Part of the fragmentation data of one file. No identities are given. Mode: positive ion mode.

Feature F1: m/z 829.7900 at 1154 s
537.4526 <8> 538.4959 <5> 549.5517 <5> 551.4824 <19> 552.4795 <11> 558.4517 <5> 559.4206 <42> 560.3817 <30> 565.5913 <6> 571.5087 <13> 572.4755 <31> 573.4048 <100> 574.3772 <47> 586.4641 <26> 587.4540 <38> 588.5087 <8> 797.5871 <4> 811.4099 <6>

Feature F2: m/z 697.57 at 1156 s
453.2293 <3> 549.4930 <3> 550.5419 <17> 551.4016 <100> 552.5394 <32> 597.4050 <3> 639.6752 <3> 653.1355 <3> 678.3817 <23> 679.4018 <34> 680.4615 <24> 681.4628 <7>

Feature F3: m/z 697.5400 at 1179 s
303.3185 <3> 549.5999 <3> 550.5016 <17> 551.4407 <100> 552.4799 <28> 652.2256 <5> 653.2279 <3> 678.3583 <6> 679.3337 <22> 680.3823 <19> 681.7006 <7>

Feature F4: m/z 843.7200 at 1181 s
551.7588 <11> 564.4510 <14> 565.4999 <11> 571.3195 <9> 572.5455 <24> 573.4326 <91> 574.4879 <55> 585.3992 <26> 586.4993 <62> 587.4893 <100> 588.5648 <44> 601.4995 <9> 603.3452 <73> 655.7273 <5> 744.4155 <52> 745.4164 <10> 807.4559 <13> 825.5336 <21>

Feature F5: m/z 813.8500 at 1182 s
523.1818 <4> 535.6359 <15> 537.5865 <19> 545.4084 <15> 550.5942 <10> 553.7273 <5> 557.4415 <80> 558.4493 <21> 559.4633 <68> 560.5007 <10> 571.4169 <100> 585.6874 <11> 795.3370 <17> 796.1387 <12> 799.4906 <12>

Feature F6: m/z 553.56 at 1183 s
244.1834 <31> 292.9091 <3> 308.2727 <3> 325.1707 <29> 326.2523 <100> 327.1757 <11> 343.1792 <25> 421.0909 <4> 439.1974 <52> 440.1748 <24> 534.2264 <7> 535.2591 <28> 536.2325 <23> 543.9091 <4>

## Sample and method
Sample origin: Streptomyces coelicolor
Mass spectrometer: LTQ FT
Preparation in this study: nanoDESI-MS directly from colonies on agar; polar and non-polar extraction solvents; LTQ FT instrument.
Run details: time: day 5; material: colony on agar; treatment: untreated control; method: nanoDESI-MS non-polar
Project: Streptomyces coelicolor vs. bacterial signaling molecules
